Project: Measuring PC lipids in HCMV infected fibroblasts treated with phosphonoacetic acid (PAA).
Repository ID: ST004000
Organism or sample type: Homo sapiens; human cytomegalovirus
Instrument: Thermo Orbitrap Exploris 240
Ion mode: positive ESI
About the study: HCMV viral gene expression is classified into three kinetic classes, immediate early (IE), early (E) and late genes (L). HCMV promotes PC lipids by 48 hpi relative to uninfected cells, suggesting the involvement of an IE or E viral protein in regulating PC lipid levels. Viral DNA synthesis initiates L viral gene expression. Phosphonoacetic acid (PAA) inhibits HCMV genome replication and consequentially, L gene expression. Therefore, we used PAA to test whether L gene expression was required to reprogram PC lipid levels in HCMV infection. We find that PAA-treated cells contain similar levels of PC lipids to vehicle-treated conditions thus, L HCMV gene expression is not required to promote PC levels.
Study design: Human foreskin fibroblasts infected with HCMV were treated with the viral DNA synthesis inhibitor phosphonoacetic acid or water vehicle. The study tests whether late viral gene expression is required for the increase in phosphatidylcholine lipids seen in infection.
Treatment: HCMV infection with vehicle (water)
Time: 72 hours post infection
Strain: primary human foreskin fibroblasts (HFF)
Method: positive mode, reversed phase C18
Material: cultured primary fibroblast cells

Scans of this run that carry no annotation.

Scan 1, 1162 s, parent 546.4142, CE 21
87.070 320
156.138 999
172.031 297
346.951 342
354.810 361
382.687 308
530.536 347

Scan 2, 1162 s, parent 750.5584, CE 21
88.112 999
750.558 561

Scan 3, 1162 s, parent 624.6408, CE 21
88.112 999
164.134 72
199.101 72
215.123 69
221.085 124
239.095 98
279.100 66
295.104 83
497.049 62
513.258 109
515.996 72
565.565 189
624.636 518

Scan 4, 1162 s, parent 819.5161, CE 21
92.959 651
116.983 583
155.804 531
156.175 999
197.225 593
213.959 691
231.249 577
471.988 605
505.003 554
538.124 532

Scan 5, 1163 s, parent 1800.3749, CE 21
153.330 898
196.873 851
515.899 917
573.372 935
606.878 923
1069.021 999

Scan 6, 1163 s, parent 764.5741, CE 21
102.128 999
764.574 353

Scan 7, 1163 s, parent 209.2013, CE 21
149.023 38
167.034 6
209.201 999

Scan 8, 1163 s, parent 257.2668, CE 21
57.070 10
74.029 10
118.158 10
177.825 10
184.103 9
195.013 35
196.005 13
205.831 10
257.267 999

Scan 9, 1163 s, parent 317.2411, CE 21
50.389 78
75.620 79
77.194 80
102.128 999
212.454 84

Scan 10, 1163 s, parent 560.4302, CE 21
77.017 560
158.964 999
168.917 728
170.154 632
380.208 638

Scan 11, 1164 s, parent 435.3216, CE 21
63.940 309
100.005 370
227.794 350
359.021 371
391.700 341
435.325 999

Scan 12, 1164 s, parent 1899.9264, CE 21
150.428 863
200.656 755
234.319 823
343.785 804
485.785 938
650.249 999
762.222 997
815.151 974
1776.335 906

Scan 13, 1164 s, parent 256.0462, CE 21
88.076 94
125.107 127
194.009 790
256.046 999

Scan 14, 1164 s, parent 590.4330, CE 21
102.128 999
200.769 133
540.300 137
590.432 213

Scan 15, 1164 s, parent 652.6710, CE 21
72.994 139
88.112 999
279.266 136
319.695 167
353.008 170
642.055 164

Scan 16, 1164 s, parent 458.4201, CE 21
81.064 564
82.928 570
88.112 999
352.763 647

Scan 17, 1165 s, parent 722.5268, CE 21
112.059 24
252.036 32
460.962 23
495.266 133
551.328 176
607.390 320
663.453 355
722.527 999

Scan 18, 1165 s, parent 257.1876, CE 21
68.919 9
71.066 8
106.900 9
195.012 30
257.188 999

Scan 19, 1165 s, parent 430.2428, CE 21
60.081 237
98.984 77
119.041 72
158.964 999
164.033 92
184.193 75
219.922 75
324.168 79
342.949 79
430.243 874

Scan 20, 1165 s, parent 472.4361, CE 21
102.128 999
158.178 460
249.234 470
305.063 508
415.095 502

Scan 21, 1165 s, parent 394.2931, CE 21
149.023 343
150.026 324
151.028 510
209.117 999
343.357 265
372.020 237

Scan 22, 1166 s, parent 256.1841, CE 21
125.107 5
194.009 43
256.184 999

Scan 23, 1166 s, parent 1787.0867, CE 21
170.159 999
386.837 783
422.425 910
499.131 910
737.072 835
850.946 879
928.069 828

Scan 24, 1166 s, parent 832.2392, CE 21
105.885 61
139.145 72
170.154 75
212.920 65
221.085 88
221.173 70
225.043 92
254.217 91
281.050 101
299.062 201
350.682 63
355.070 651
372.322 64
379.152 60
415.036 99
429.088 109
832.239 999

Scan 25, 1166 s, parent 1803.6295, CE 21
161.890 799
226.707 721
373.879 999
413.819 842
552.248 748
803.234 855
1346.018 879
1682.972 984

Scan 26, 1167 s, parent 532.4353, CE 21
72.968 242
106.951 242
142.123 999
281.801 284
441.307 246
530.658 231

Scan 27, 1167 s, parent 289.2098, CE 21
57.078 129
88.112 999
114.982 134
155.094 153
162.837 143
177.961 130
266.909 143
284.320 140

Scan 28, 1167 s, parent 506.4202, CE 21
58.037 478
60.019 481
60.081 493
84.057 458
116.107 999
224.894 538
361.733 559

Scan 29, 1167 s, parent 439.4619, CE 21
65.962 830
102.128 915
153.012 807
249.245 999
392.373 901

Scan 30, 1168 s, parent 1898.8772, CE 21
189.378 999
222.828 685
291.070 768
336.808 770
592.091 861
650.972 868
776.265 915
1246.600 889

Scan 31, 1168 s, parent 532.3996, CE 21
60.206 170
75.210 187
94.796 172
139.610 192
142.123 999
149.355 167
213.798 185
309.337 193

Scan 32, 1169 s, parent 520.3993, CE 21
55.944 520
102.128 999
116.110 543
288.028 600

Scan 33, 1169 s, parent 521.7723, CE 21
83.911 279
116.861 306
250.134 260
260.266 286
271.882 271
330.845 999
334.297 339
466.331 304

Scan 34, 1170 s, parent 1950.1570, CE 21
222.165 625
502.687 669
776.795 999
799.325 711
896.630 889
1081.171 697
1196.762 714
1498.386 821

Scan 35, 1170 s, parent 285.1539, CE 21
80.948 86
106.063 92
116.966 229
159.013 691
199.044 142
201.060 349
224.846 97
241.091 347
243.107 729
285.154 999

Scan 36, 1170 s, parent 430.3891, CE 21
58.001 71
60.081 215
64.977 125
77.970 73
118.985 67
158.964 999
250.091 66
267.806 74
278.829 70
430.389 119

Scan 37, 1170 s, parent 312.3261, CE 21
91.966 65
166.132 61
199.111 58
207.186 126
312.326 999

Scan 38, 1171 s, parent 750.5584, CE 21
88.112 999
750.558 582

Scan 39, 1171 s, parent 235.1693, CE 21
57.070 20
235.169 999

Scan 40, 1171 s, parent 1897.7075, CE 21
163.874 759
189.216 887
220.660 790
309.579 899
330.235 839
634.145 796
762.750 907
1261.428 921
1524.726 999
1766.897 935

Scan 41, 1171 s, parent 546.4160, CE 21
71.918 444
94.936 435
97.931 428
156.138 999
230.805 468
292.231 492
403.765 487
469.958 487

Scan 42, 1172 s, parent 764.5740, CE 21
102.128 999
764.574 396

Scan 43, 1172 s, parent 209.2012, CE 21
149.023 44
167.034 6
209.201 999

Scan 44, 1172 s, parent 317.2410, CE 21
102.128 999
178.898 78

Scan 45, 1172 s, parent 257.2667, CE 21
194.009 11
195.013 15
196.005 10
257.267 999

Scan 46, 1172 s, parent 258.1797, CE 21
64.000 30
150.992 28
196.005 43
243.964 26
258.179 999

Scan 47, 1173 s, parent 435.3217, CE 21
120.130 303
154.008 400
164.828 331
329.002 301
349.094 353
435.326 999

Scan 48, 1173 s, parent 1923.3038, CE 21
194.888 762
209.476 786
556.961 949
947.352 999

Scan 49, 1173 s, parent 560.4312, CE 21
85.069 594
94.051 612
158.964 951
170.154 999
191.973 675
455.704 737

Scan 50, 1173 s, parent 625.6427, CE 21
88.112 999
126.919 179
194.013 211
246.872 190
569.318 326
585.108 212
625.640 764

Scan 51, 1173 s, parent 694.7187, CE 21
73.947 186
102.128 999
253.108 168
350.892 166
450.168 166
463.545 178
538.591 205
552.323 182
580.849 186
646.970 164
673.059 200
694.721 275

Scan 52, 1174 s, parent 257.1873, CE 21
96.964 8
103.928 10
130.981 12
134.121 9
188.914 8
195.013 19
235.045 8
257.187 999

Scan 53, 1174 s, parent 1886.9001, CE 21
159.982 860
191.710 756
257.136 864
426.189 746
491.091 908
905.375 999
956.010 846
1857.730 915

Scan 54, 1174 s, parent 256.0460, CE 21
125.107 77
194.009 639
256.046 999

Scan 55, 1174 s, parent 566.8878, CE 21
68.963 412
77.086 389
158.964 714
217.032 339
234.220 363
282.279 721
282.298 736
283.282 999
299.306 679
300.308 517
310.310 543
311.314 863
323.872 372
328.340 599
378.787 426
430.913 494
447.356 387
453.654 401

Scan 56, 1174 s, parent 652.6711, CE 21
88.112 999
90.947 71
215.797 71
288.757 91
407.016 75
430.316 81
565.563 94
652.673 425

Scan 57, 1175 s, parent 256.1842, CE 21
125.107 8
157.079 6
194.009 39
256.184 999

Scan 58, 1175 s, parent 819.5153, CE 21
94.358 418
102.128 467
105.636 441
108.611 383
111.753 431
156.175 999
227.694 450
241.496 471
465.636 461
737.152 537

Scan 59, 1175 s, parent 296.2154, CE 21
90.977 20
125.107 231
207.186 459
296.215 999

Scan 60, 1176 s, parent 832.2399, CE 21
87.945 68
132.042 66
158.964 84
221.084 125
239.094 92
281.053 91
299.062 232
328.141 73
352.425 74
355.070 541
359.027 101
397.200 74
415.036 106
429.088 84
462.290 76
832.241 999

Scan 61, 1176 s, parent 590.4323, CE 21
102.128 999
115.849 154
172.214 126
330.845 167
336.797 149
590.430 282

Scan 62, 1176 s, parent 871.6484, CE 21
199.771 106
209.201 999
302.154 95
463.833 101

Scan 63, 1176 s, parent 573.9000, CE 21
125.898 850
137.856 834
200.116 902
259.130 945
529.165 999

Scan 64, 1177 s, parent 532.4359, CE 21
87.061 252
103.887 211
124.068 274
142.123 999
202.090 400
224.037 255
323.805 224
350.069 269
481.574 260

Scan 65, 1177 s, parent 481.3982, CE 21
158.964 43
283.175 143
300.139 41
318.793 183
319.799 72
336.803 74
363.790 999
381.801 275
415.041 43
422.839 632
424.042 42
440.850 60
442.000 40

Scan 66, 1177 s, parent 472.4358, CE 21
56.940 382
88.112 419
91.046 489
102.128 999
131.145 397
141.184 518
177.009 404
243.119 405
265.164 410
283.876 401

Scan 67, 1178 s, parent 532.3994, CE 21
142.123 999
165.180 217
179.907 236
198.165 251
240.752 256
247.175 234

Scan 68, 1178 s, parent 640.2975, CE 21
102.128 999
332.737 145
402.111 137
554.844 159

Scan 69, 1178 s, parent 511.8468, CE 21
85.864 615
89.060 563
89.069 553
117.961 686
237.272 567
304.847 584
327.201 999
375.720 654
392.933 507

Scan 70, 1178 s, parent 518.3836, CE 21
56.891 252
95.954 253
128.107 999
207.180 252
250.972 255
263.154 271

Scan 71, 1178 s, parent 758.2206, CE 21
94.899 25
149.045 63
168.823 28
221.084 99
239.095 46
281.050 127
282.862 32
299.062 218
341.018 56
355.069 107
359.028 125
384.218 27
415.037 83
429.087 116
503.107 80
741.415 28
758.220 999

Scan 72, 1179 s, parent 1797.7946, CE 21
202.066 999
340.332 452
665.253 534
933.041 493
1489.103 494

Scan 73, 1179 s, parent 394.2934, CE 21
71.085 466
120.085 482
122.854 429
140.966 445
151.028 578
204.801 420
209.117 999
219.786 422
223.941 410
259.327 429
333.030 449

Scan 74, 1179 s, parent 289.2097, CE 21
52.945 96
54.953 79
56.038 84
63.887 89
73.090 82
84.078 108
88.112 999
91.008 82
201.027 82
